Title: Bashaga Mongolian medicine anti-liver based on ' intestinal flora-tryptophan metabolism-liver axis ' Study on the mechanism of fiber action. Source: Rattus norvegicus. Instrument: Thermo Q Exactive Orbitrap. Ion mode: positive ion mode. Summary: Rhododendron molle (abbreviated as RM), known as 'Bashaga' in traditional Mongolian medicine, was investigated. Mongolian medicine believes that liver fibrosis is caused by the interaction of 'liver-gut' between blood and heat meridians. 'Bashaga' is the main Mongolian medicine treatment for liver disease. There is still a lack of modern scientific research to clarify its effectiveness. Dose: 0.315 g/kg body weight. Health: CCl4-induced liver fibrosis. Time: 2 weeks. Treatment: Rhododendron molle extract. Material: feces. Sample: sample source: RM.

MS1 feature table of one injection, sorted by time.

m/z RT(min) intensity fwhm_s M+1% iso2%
187.144 2.80 6.9e5 10 - -
315.155 2.80 6.8e5 17 - -
147.113 2.80 6.7e5 29 - -
258.134 2.80 6.7e5 23 - -
167.081 2.80 6.6e5 12 - -
288.119 2.80 6.3e5 8 - -
210.076 2.80 6.3e5 14 - -
214.144 2.80 6.2e5 8 - -
268.118 2.80 5.9e5 23 - -
214.107 2.80 5.8e5 27 - -
317.182 2.80 5.8e5 21 - -
232.118 2.80 5.8e5 23 - -
303.166 2.80 5.8e5 10 - -
129.102 2.80 5.8e5 23 - -
265.118 2.80 5.7e5 17 - -
316.150 2.80 5.7e5 10 - -
197.092 2.80 5.7e5 15 - -
234.098 2.80 5.6e5 17 - -
294.145 2.80 5.3e5 27 - -
255.097 2.80 5.2e5 10 - -
157.134 2.80 5.1e5 19 - -
325.140 2.80 5.0e5 14 - -
232.129 2.80 4.9e5 10 - -
127.039 2.80 4.9e5 21 - -
285.108 2.80 4.8e5 12 - -
111.044 2.80 4.8e5 23 - -
172.097 2.80 4.8e5 29 - -
347.192 2.80 4.5e5 14 - -
373.197 2.80 4.5e5 8 - -
298.140 2.80 4.5e5 17 - -
270.097 2.80 4.4e5 8 - -
333.177 2.80 4.1e5 8 - -
228.087 2.80 4.1e5 27 - -
281.113 2.80 4.1e5 14 - -
128.107 2.80 4.1e5 8 - -
170.118 2.80 4.0e5 12 - -
125.071 2.80 3.8e5 10 - -
326.171 2.80 3.7e5 23 - -
198.087 2.80 3.6e5 13 - -
114.067 2.80 3.6e5 12 - -
375.187 2.80 3.3e5 17 - -
224.128 2.83 2.2e6 10 - -
240.134 2.83 2.0e6 10 - -
137.107 2.83 2.0e6 8 - -
151.061 2.83 1.8e6 12 - -
189.123 2.83 1.6e6 12 - -
229.118 2.83 1.6e6 12 - -
262.111 2.83 1.5e6 10 - -
257.113 2.83 1.4e6 14 - -
195.113 2.83 1.2e6 19 - -
212.103 2.83 1.2e6 12 - -
182.068 2.83 1.1e6 10 - -
313.176 2.83 1.1e6 21 - -
194.081 2.83 9.8e5 12 - -
138.091 2.83 9.2e5 12 - -
253.082 2.83 9.0e5 10 - -
310.176 2.83 7.6e5 17 - -
324.192 2.83 7.0e5 21 - -
216.134 2.83 6.2e5 12 - -
270.145 2.83 5.8e5 27 - -
345.213 2.83 5.6e5 15 - -
148.060 2.83 5.5e5 12 - -
341.171 2.83 5.2e5 27 - -
160.097 2.83 5.2e5 15 - -
173.129 2.83 4.6e5 29 - -
139.075 2.83 4.5e5 27 - -
348.176 2.83 4.4e5 8 - -
142.086 2.83 4.1e5 31 - -
328.150 2.83 4.0e5 14 - -
280.129 2.83 2.9e5 23 - -
180.102 2.87 2.0e6 14 - -
355.186 2.87 1.7e6 12 - -
214.119 2.87 1.5e6 14 - -
183.113 2.87 1.3e6 12 - -
211.108 2.87 1.2e6 17 - -
354.202 2.87 1.1e6 12 - -
305.134 2.87 1.0e6 21 - -
207.113 2.87 8.9e5 19 - -
282.145 2.87 8.4e5 21 - -
266.125 2.87 8.2e5 10 - -
264.134 2.87 7.9e5 17 - -
285.156 2.87 7.8e5 12 - -
269.113 2.87 6.6e5 17 - -
239.102 2.87 6.3e5 14 - -
284.160 2.87 6.1e5 19 - -
399.176 2.87 5.2e5 12 - -
299.124 2.87 5.1e5 21 - -
230.102 2.87 4.7e5 29 - -
301.140 2.87 4.5e5 21 - -
334.140 2.87 4.4e5 10 - -
193.097 2.87 4.4e5 17 - -
339.155 2.87 4.1e5 23 - -
266.150 2.87 4.1e5 23 - -
327.155 2.87 4.0e5 25 - -
216.087 2.87 3.5e5 21 - -
254.139 2.90 2.2e6 10 26 -
225.123 2.90 2.2e6 21 - -
228.134 2.90 1.7e6 12 - -
280.165 2.90 1.6e6 10 - -
253.155 2.90 1.5e6 19 - -
